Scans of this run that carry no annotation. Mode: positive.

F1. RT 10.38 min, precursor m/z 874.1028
M 10-30% at m/z 157.118, 233.170, 244.166, 302.203, 331.226, 389.253, 447.293, 505.333, 563.377, 621.418, 679.460, 737.499, 795.549.
S 30-70% at m/z 117.086, 175.130, 186.121, 215.142, 273.183, 871.124, 871.624, 872.124.
Vs above 70% of base peak at m/z 874.102.

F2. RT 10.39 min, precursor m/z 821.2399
M 10-30% at m/z 99.080, 176.129, 235.150, 274.198, 291.215, 368.235, 405.246, 429.266, 449.261, 462.783, 505.337, 607.385, 656.625, 749.575, 764.547, 795.552, 819.610.
S 30-70% at m/z 115.072, 117.086, 157.120.
Vs above 70% of base peak at m/z 175.128, 233.173.

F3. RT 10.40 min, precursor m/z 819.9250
M 10-30% at m/z 87.041, 99.078, 101.090, 159.136, 191.128, 206.143, 215.163, 233.173, 234.169, 235.155, 273.205, 504.337, 565.350, 769.517, 817.584, 817.711.
S 30-70% at m/z 115.072, 133.081, 175.128, 291.212.
Vs above 70% of base peak at m/z 117.087, 157.121.

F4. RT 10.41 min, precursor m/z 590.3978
W below 10% at m/z 409.264.
M 10-30% at m/z 115.072, 117.084, 175.128, 186.121, 233.166, 291.212, 313.193, 331.206, 337.104, 380.246, 389.244, 438.285, 447.290, 448.294, 467.307, 505.334, 506.345.
S 30-70% at m/z 563.378, 587.549, 588.553.
Vs above 70% of base peak at m/z 590.398.

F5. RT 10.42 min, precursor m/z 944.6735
M 10-30% at m/z 99.076, 117.087, 133.083, 159.137, 206.136, 244.159, 302.205, 321.224, 328.756, 360.248, 386.782, 407.301, 505.342, 593.389, 848.642, 941.675, 942.203, 942.658.
S 30-70% at m/z 157.119, 175.128, 233.171.
Vs above 70% of base peak at m/z 944.673.

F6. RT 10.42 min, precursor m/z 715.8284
M 10-30% at m/z 133.081, 197.112, 215.161, 234.178, 337.111, 389.244, 405.247, 463.288, 512.318, 563.381, 607.402, 621.415, 637.407, 679.466.
S 30-70% at m/z 99.076, 115.071, 117.087, 177.108, 347.202.
Vs above 70% of base peak at m/z 157.119, 175.132, 233.171.

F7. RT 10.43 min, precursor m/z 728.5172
M 10-30% at m/z 99.075, 115.071, 177.108, 186.121, 231.153, 283.173, 341.209, 389.253, 391.236, 447.290, 505.322, 563.367, 581.346, 621.417, 651.420.
S 30-70% at m/z 133.081, 157.118, 215.161, 291.217.
Vs above 70% of base peak at m/z 117.086, 175.130, 233.173.

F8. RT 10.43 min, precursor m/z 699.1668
M 10-30% at m/z 133.082, 187.110, 197.110, 206.143, 215.164, 291.216, 337.098, 407.299, 467.803, 510.334, 540.360, 574.414, 621.411, 637.419, 651.443, 681.454.
S 30-70% at m/z 99.077, 115.072, 157.120, 233.174.
Vs above 70% of base peak at m/z 117.087, 175.130.

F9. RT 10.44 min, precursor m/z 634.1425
M 10-30% at m/z 99.077, 172.105, 186.116, 223.150, 226.950, 234.174, 331.207, 337.099, 349.254, 447.301, 477.301, 563.375, 621.421.
S 30-70% at m/z 115.072, 117.087, 157.121, 291.211, 389.249, 419.254, 505.332.
Vs above 70% of base peak at m/z 175.130, 233.171.

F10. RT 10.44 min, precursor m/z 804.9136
M 10-30% at m/z 99.075, 115.070, 118.089, 137.100, 159.132, 197.107, 202.114, 215.144, 220.130, 291.210, 331.241, 349.256, 371.235, 467.822, 738.562, 748.551, 803.208, 804.921.
S 30-70% at m/z 157.118, 233.171.
Vs above 70% of base peak at m/z 117.088, 175.130.

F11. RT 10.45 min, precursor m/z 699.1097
M 10-30% at m/z 177.094, 291.191, 368.234, 391.199, 417.223, 419.237, 447.250, 463.242, 477.261, 491.276, 574.363, 621.383.
S 30-70% at m/z 99.068, 115.062, 133.073, 157.110, 233.153, 389.213, 505.283, 697.410.
Vs above 70% of base peak at m/z 117.077, 175.115.

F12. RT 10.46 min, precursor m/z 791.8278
M 10-30% at m/z 101.087, 103.061, 118.080, 133.072, 151.074, 159.123, 291.200, 349.224, 389.226, 422.752, 442.256, 445.197, 447.275, 465.306, 534.804, 568.777, 609.864, 788.499.
S 30-70% at m/z 117.078, 233.153.
Vs above 70% of base peak at m/z 157.106, 175.116.

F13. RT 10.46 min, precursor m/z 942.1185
M 10-30% at m/z 99.065, 197.097, 235.137, 302.180, 346.210, 379.234, 418.275, 425.291, 621.361, 646.423, 651.382, 938.575, 939.055, 940.095.
S 30-70% at m/z 117.078, 233.152, 234.155, 263.165, 291.188.
Vs above 70% of base peak at m/z 157.108, 175.117, 942.126.

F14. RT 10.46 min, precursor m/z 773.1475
M 10-30% at m/z 173.100, 177.094, 205.124, 235.135, 273.167, 349.226, 419.239, 438.746, 460.265, 505.297, 563.321, 738.443, 767.456, 771.477.
S 30-70% at m/z 115.063, 133.072, 157.108, 215.122, 291.192.
Vs above 70% of base peak at m/z 117.078, 175.117, 233.151.

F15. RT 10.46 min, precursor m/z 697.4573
M 10-30% at m/z 87.035, 99.069, 108.075, 115.062, 133.073, 159.120, 176.117, 177.092, 191.109, 291.197, 349.233, 361.191, 381.074, 389.217, 447.252, 463.253, 579.332, 637.370.
S 30-70% at m/z 117.079, 157.107, 233.153.
Vs above 70% of base peak at m/z 175.117.

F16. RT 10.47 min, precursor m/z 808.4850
M 10-30% at m/z 115.062, 133.070, 159.122, 176.119, 191.106, 215.143, 234.159, 447.260, 498.265, 737.440, 738.484, 739.496, 767.466, 806.161, 806.495, 806.842.
S 30-70% at m/z 99.068, 808.496.
Vs above 70% of base peak at m/z 117.077, 157.108, 175.114, 233.153.

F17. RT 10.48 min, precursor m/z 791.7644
M 10-30% at m/z 89.041, 99.060, 101.078, 143.083, 158.096, 166.100, 177.084, 191.096, 234.139, 273.148, 291.170, 407.239, 461.219, 603.320, 789.771.
S 30-70% at m/z 115.052, 133.060, 157.095, 791.761.
Vs above 70% of base peak at m/z 117.069, 175.102, 233.135.

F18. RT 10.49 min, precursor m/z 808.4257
M 10-30% at m/z 118.072, 133.059, 147.077, 177.081, 195.084, 255.109, 275.117, 283.131, 349.205, 365.079, 739.430, 806.105, 806.435.
S 30-70% at m/z 99.062, 115.055, 159.107, 215.127, 738.427.
Vs above 70% of base peak at m/z 117.068, 157.096, 175.101, 233.134.

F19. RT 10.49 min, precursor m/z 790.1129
M 10-30% at m/z 87.029, 99.062, 115.049, 133.061, 147.074, 159.112, 191.094, 195.112, 223.101, 234.144, 273.141, 291.174, 445.156, 465.221, 523.300, 607.308, 678.368.
S 30-70% at m/z 157.093, 176.104.
Vs above 70% of base peak at m/z 117.067, 175.102, 233.136.

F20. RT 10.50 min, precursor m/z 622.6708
M 10-30% at m/z 157.092, 216.885, 226.911, 332.178, 338.055, 433.206, 445.206, 460.235, 491.249, 504.247, 547.797, 549.279.
S 30-70% at m/z 115.054, 117.071, 291.174, 337.052, 389.189, 447.223, 505.247, 620.324.
Vs above 70% of base peak at m/z 175.101, 233.134.

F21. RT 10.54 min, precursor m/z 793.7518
M 10-30% at m/z 89.042, 99.059, 133.059, 159.107, 177.079, 291.168, 327.145, 349.199, 407.225, 505.252, 564.292, 648.334, 739.367, 783.379, 791.771.
S 30-70% at m/z 87.026, 115.054, 157.094, 215.127.
Vs above 70% of base peak at m/z 117.067, 175.100, 233.134.

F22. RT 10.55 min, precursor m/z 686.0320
M 10-30% at m/z 159.109, 172.077, 197.077, 245.112, 291.166, 333.136, 349.197, 387.173, 405.180, 419.199, 449.195, 565.269, 679.351.
S 30-70% at m/z 115.054, 157.094, 477.223, 505.248, 593.284, 621.320.
Vs above 70% of base peak at m/z 117.068, 175.102, 233.135.

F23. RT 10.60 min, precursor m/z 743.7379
M 10-30% at m/z 186.089, 215.110, 234.139, 244.125, 273.144, 438.215, 496.748, 525.256, 621.315.
S 30-70% at m/z 99.060, 157.094, 233.134, 291.169, 389.189, 409.203, 447.215, 467.234, 505.253, 563.284, 737.396.
Vs above 70% of base peak at m/z 117.069, 175.102.

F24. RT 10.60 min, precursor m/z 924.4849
M 10-30% at m/z 133.061, 157.095, 159.108, 175.104, 215.108, 233.133, 244.121, 273.141, 291.170, 353.182, 360.183, 440.230, 505.250, 607.294, 621.320, 666.330.
S 30-70% at m/z 117.069, 922.864.
Vs above 70% of base peak at m/z 921.865, 922.008, 922.514, 924.495.

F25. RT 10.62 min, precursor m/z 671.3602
M 10-30% at m/z 197.080, 214.102, 337.049, 347.149, 359.663, 375.177, 389.188, 446.211, 463.210, 491.245, 521.253, 535.262, 637.315, 669.352.
S 30-70% at m/z 115.052, 157.094, 447.220, 505.248, 671.358.
Vs above 70% of base peak at m/z 117.068, 175.101, 233.133.

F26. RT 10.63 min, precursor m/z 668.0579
M 10-30% at m/z 186.090, 191.098, 215.110, 273.139, 291.165, 327.147, 361.160, 367.209, 389.185, 447.223, 491.245, 505.257, 563.277, 621.316, 637.310, 651.329.
S 30-70% at m/z 115.053, 226.913, 233.136.
Vs above 70% of base peak at m/z 117.068, 157.094, 175.102.

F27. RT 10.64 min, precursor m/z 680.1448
W below 10% at m/z 117.068, 338.051.
M 10-30% at m/z 366.078.
S 30-70% at m/z 337.049.
Vs above 70% of base peak at m/z 365.076.

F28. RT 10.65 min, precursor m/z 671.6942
M 10-30% at m/z 186.092, 215.110, 234.140, 235.113, 347.142, 447.218, 477.217, 521.240, 563.282, 593.292, 607.299, 621.309, 651.329.
S 30-70% at m/z 157.094, 175.103, 233.133, 291.168, 405.182, 463.212, 505.252, 579.275.
Vs above 70% of base peak at m/z 117.070.

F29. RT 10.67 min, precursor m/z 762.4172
M 10-30% at m/z 115.052, 159.105, 176.108, 177.084, 234.135, 239.108, 291.169, 337.048, 349.204, 362.868, 445.155, 565.263, 739.359, 759.390, 759.729, 760.065, 760.407.
S 30-70% at m/z 99.060, 157.093.
Vs above 70% of base peak at m/z 117.069, 175.103, 233.135.

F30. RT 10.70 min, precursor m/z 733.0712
M 10-30% at m/z 99.060, 115.051, 159.106, 191.088, 197.080, 209.103, 215.117, 226.913, 235.115, 311.150, 407.229, 447.223, 463.229, 505.256, 563.299, 565.263, 579.279, 651.312.
S 30-70% at m/z 117.069, 157.095, 233.134.
Vs above 70% of base peak at m/z 175.102.

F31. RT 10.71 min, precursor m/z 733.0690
M 10-30% at m/z 87.028, 176.104, 197.078, 234.136, 273.138, 337.052, 419.204, 552.456, 563.280, 596.818, 621.326, 623.294, 637.323, 663.340, 695.340.
S 30-70% at m/z 99.060, 115.052, 157.093, 291.169.
Vs above 70% of base peak at m/z 117.068, 175.102, 233.135.

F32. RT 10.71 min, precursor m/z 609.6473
W below 10% at m/z 255.119, 342.153, 365.078, 380.680, 409.206, 503.231.
M 10-30% at m/z 175.102, 233.137, 331.153, 337.048, 371.179, 390.187, 438.215, 445.205, 448.223, 467.237, 563.286.
S 30-70% at m/z 117.067, 389.186, 447.223, 505.252.
Vs above 70% of base peak at m/z 609.648.

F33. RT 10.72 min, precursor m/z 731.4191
M 10-30% at m/z 133.060, 147.081, 215.120, 223.100, 234.138, 249.129, 253.118, 255.118, 297.139, 349.201, 388.178, 505.257, 563.279, 621.325, 637.305, 681.336, 695.330.
S 30-70% at m/z 115.050, 157.095.
Vs above 70% of base peak at m/z 117.069, 175.102, 233.135.

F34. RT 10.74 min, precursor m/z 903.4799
M 10-30% at m/z 115.052, 117.067, 186.089, 233.134, 273.141, 331.173, 389.185, 447.221, 505.255, 563.281, 621.317, 679.354, 737.378, 901.494.
S 30-70% at m/z 157.095, 175.102, 215.107, 244.125, 901.008.
Vs above 70% of base peak at m/z 899.999, 900.500, 903.475.

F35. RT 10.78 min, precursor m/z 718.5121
M 10-30% at m/z 87.038, 99.075, 177.118, 219.135, 226.952, 244.169, 263.183, 337.108, 389.237, 395.251, 449.274, 458.319, 477.295, 521.334, 651.431, 679.463.
S 30-70% at m/z 115.069, 117.086, 157.117, 291.218.
Vs above 70% of base peak at m/z 175.129, 233.171.

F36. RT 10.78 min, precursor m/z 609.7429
M 10-30% at m/z 117.086, 157.118, 175.128, 177.112, 233.170, 313.191, 337.103, 351.227, 380.242, 409.264, 409.762, 438.285, 438.787, 458.301, 487.318, 506.331, 563.372, 564.372.
S 30-70% at m/z 389.249, 447.289, 505.332.
Vs above 70% of base peak at m/z 609.745.

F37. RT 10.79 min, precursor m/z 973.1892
M 10-30% at m/z 158.121, 223.152, 271.206, 331.214, 360.249, 389.251, 416.311, 530.387, 561.353, 651.427, 709.478, 901.516.
S 30-70% at m/z 157.118, 159.133, 233.179, 291.213, 430.910.
Vs above 70% of base peak at m/z 117.084, 175.131, 970.703, 971.213, 973.188.

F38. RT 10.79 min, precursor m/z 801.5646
M 10-30% at m/z 159.136, 166.124, 186.123, 197.108, 273.192, 563.378, 621.437, 677.437, 679.461, 799.873, 801.564.
S 30-70% at m/z 115.069, 157.116, 215.163, 291.211, 389.255, 447.291, 505.321, 737.494.
Vs above 70% of base peak at m/z 117.086, 175.129, 233.170.

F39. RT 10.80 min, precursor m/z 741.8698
M 10-30% at m/z 115.071, 157.119, 349.258, 380.247, 438.284, 438.784, 448.292, 467.305, 680.454.
S 30-70% at m/z 117.087, 186.120, 215.142, 244.162, 291.214, 447.294, 505.333, 563.374, 621.417, 679.460, 737.500.
Vs above 70% of base peak at m/z 175.129, 233.172.

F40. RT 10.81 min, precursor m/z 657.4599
M 10-30% at m/z 361.219, 438.285.
S 30-70% at m/z 157.118, 186.122, 215.145, 291.212, 419.262, 424.268, 447.289, 448.287, 477.299, 482.317, 505.335, 535.343, 563.372, 593.381, 621.418, 651.422.
Vs above 70% of base peak at m/z 117.087, 175.130, 233.171, 389.248.

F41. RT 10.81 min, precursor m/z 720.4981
M 10-30% at m/z 161.116, 419.256, 467.306, 475.302, 535.342, 556.521, 563.379, 609.378, 621.417, 667.419, 679.475, 709.461, 718.514.
S 30-70% at m/z 175.128, 186.121, 205.140, 291.214, 447.289, 720.499.
Vs above 70% of base peak at m/z 117.088, 157.118, 233.171.

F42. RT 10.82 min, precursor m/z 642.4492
M 10-30% at m/z 157.121, 158.961, 179.113, 208.134, 215.162, 233.168, 247.826, 291.220, 371.234, 431.283, 448.301, 460.296, 563.379.
S 30-70% at m/z 115.071, 117.088, 337.098, 389.251, 447.293, 491.313, 505.328, 621.418.
Vs above 70% of base peak at m/z 175.130.

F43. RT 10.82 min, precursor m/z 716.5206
M 10-30% at m/z 89.054, 133.083, 176.137, 215.145, 235.151, 244.163, 361.217, 405.243, 419.260, 504.335, 538.532, 549.365, 551.336, 556.526.
S 30-70% at m/z 99.076, 115.071, 157.118, 175.130, 291.212, 349.253.
Vs above 70% of base peak at m/z 117.087, 233.170.

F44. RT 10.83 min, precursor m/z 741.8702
M 10-30% at m/z 99.075, 115.071, 186.120, 215.143, 244.163, 273.182, 349.256, 389.249, 438.286, 496.327, 505.335, 525.346, 679.454.
S 30-70% at m/z 117.086, 157.118, 233.172, 291.214, 447.293, 563.374, 621.416, 737.498.
Vs above 70% of base peak at m/z 175.130.

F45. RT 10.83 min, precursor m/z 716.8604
M 10-30% at m/z 99.074, 108.080, 186.122, 215.165, 255.152, 291.214, 371.237, 389.246, 419.256, 493.292, 505.334, 538.509, 563.374, 621.414, 637.407, 667.420.
S 30-70% at m/z 115.072, 117.087, 157.118, 556.521.
Vs above 70% of base peak at m/z 175.130, 233.170.

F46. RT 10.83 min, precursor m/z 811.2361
M 10-30% at m/z 99.076, 108.080, 115.071, 118.089, 137.102, 159.124, 215.159, 226.944, 349.256, 362.926, 391.223, 740.565, 808.218.
S 30-70% at m/z 133.081, 157.119, 177.114, 233.170, 291.215, 808.542, 808.884.
Vs above 70% of base peak at m/z 117.086, 175.130.

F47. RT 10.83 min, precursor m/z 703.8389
W below 10% at m/z 117.086, 157.117, 159.134, 177.109, 291.215, 349.257, 361.216, 366.135, 391.224, 425.307, 651.422.
M 10-30% at m/z 175.128, 233.174.
Vs above 70% of base peak at m/z 365.133.

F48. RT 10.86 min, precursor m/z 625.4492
M 10-30% at m/z 186.121, 226.944, 332.231, 410.257.
S 30-70% at m/z 115.072, 177.113, 255.151, 291.215, 322.194, 330.210, 337.105, 389.245, 447.294, 505.334, 620.399, 621.411, 623.405.
Vs above 70% of base peak at m/z 117.083, 157.118, 175.131, 233.172, 623.455.

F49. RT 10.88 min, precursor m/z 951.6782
M 10-30% at m/z 99.073, 115.071, 117.086, 157.120, 244.162, 291.218, 299.730, 302.708, 309.224, 331.199, 389.287, 407.294, 737.505, 795.542, 839.567, 948.679, 948.723, 949.191, 949.723.
S 30-70% at m/z 175.131, 233.173.
Vs above 70% of base peak at m/z 951.674.

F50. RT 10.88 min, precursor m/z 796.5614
M 10-30% at m/z 118.090, 158.124, 177.108, 205.136, 249.165, 425.306, 447.290, 453.340, 563.375, 621.408, 679.458, 793.547, 793.861.
S 30-70% at m/z 99.076, 115.070, 117.086, 291.212, 505.333.
Vs above 70% of base peak at m/z 157.118, 175.128, 233.170, 365.133.

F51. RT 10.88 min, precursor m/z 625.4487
M 10-30% at m/z 99.075, 115.073, 176.133, 291.216, 302.215, 367.268, 387.239, 445.283.
S 30-70% at m/z 175.127, 197.112, 215.160, 331.206, 389.251, 409.259, 438.286, 505.335, 563.372, 621.414.
Vs above 70% of base peak at m/z 117.087, 233.171, 447.292, 623.459.

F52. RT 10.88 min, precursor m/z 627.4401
M 10-30% at m/z 157.118, 331.213, 332.221, 366.136, 371.241, 445.274, 448.296, 467.309, 487.317, 496.329.
S 30-70% at m/z 115.070, 117.088, 233.172, 389.249, 438.287, 447.287, 505.332, 563.379, 621.417, 624.464.
Vs above 70% of base peak at m/z 175.128, 625.474.

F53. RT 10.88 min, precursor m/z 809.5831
M 10-30% at m/z 99.077, 101.092, 133.078, 159.132, 195.147, 206.140, 215.166, 239.152, 273.197, 291.221, 292.216, 327.196, 338.110, 609.944, 678.450, 739.498, 807.572.
S 30-70% at m/z 115.073, 117.089, 157.118, 233.172.
Vs above 70% of base peak at m/z 175.130.

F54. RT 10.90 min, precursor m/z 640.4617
M 10-30% at m/z 255.152, 549.361.
S 30-70% at m/z 99.075, 115.072, 157.119, 179.112, 291.215, 331.207, 337.100, 375.231, 389.251, 402.257, 433.282, 447.292, 491.311, 505.328, 563.372, 607.398, 621.416.
Vs above 70% of base peak at m/z 117.087, 175.129, 233.171.

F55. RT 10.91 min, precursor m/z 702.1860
M 10-30% at m/z 99.074, 115.072, 133.080, 159.137, 197.117, 234.174, 291.212, 349.257, 365.136, 411.260, 419.257, 430.919, 447.290, 463.293, 497.329, 504.314, 579.366, 681.441.
S 30-70% at m/z 117.086, 157.118, 233.171.
Vs above 70% of base peak at m/z 175.130.

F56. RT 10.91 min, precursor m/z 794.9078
M 10-30% at m/z 87.041, 186.117, 215.148, 226.948, 234.174, 273.198, 349.187, 349.255, 437.292, 447.290, 461.286, 563.367, 767.514, 769.486, 792.577.
S 30-70% at m/z 115.069, 117.087, 291.216, 365.135.
Vs above 70% of base peak at m/z 157.118, 175.129, 233.173.

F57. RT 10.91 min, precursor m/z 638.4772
M 10-30% at m/z 349.249, 365.136, 375.230.
S 30-70% at m/z 99.076, 115.072, 117.086, 118.090, 157.120, 186.119, 237.156, 291.212, 389.247, 433.275, 447.290, 549.359, 563.375, 607.395, 621.427.
Vs above 70% of base peak at m/z 175.129, 233.174, 491.318, 505.332.

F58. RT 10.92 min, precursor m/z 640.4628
M 10-30% at m/z 115.073, 117.087, 244.164, 277.200, 291.218, 294.246, 389.248, 409.262, 431.267, 433.275, 491.313, 549.360, 621.424, 622.418.
S 30-70% at m/z 157.122, 186.120, 233.172, 375.234, 447.291, 505.337, 563.377.
Vs above 70% of base peak at m/z 175.129.

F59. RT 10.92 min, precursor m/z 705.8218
W below 10% at m/z 115.071, 117.087, 157.119, 197.109, 505.330.
M 10-30% at m/z 175.130, 233.170, 366.137.
Vs above 70% of base peak at m/z 365.133.

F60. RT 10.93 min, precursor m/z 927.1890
M 10-30% at m/z 87.037, 185.112, 186.117, 290.727, 302.203, 331.228, 465.338, 563.378.
S 30-70% at m/z 99.074, 115.072, 117.086, 215.147, 244.164, 291.214, 349.256, 360.246, 621.412, 679.469, 927.189.
Vs above 70% of base peak at m/z 157.119, 175.130, 233.172.

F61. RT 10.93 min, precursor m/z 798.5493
M 10-30% at m/z 99.076, 118.090, 159.136, 176.132, 186.118, 215.142, 215.160, 252.156, 291.214, 349.257, 391.233, 447.287, 496.325, 621.415, 737.493, 795.542, 796.223.
S 30-70% at m/z 115.070, 117.086, 157.117, 175.132.
Vs above 70% of base peak at m/z 233.171.

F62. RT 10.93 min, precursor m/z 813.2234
M 10-30% at m/z 151.078, 215.162, 217.179, 221.137, 235.159, 293.198, 407.303, 433.264, 679.447, 695.449, 723.501, 811.552.
S 30-70% at m/z 99.075, 101.093, 115.071, 176.132, 291.215, 813.224.
Vs above 70% of base peak at m/z 117.087, 157.117, 175.130, 233.170.

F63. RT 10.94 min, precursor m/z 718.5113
M 10-30% at m/z 99.078, 118.092, 133.082, 159.134, 239.148, 273.182, 389.245, 447.288, 505.339, 549.355, 551.334, 563.373, 667.428, 679.447.
S 30-70% at m/z 115.071, 157.117, 186.123, 291.213, 621.414.
Vs above 70% of base peak at m/z 117.087, 175.129, 233.172.

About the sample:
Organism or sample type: Mus musculus
Instrument: maXis
Material: feces
Strain: C57BL/6NHsd
Data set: Letrozole Treated Mice Fecal Metabolome
Accession: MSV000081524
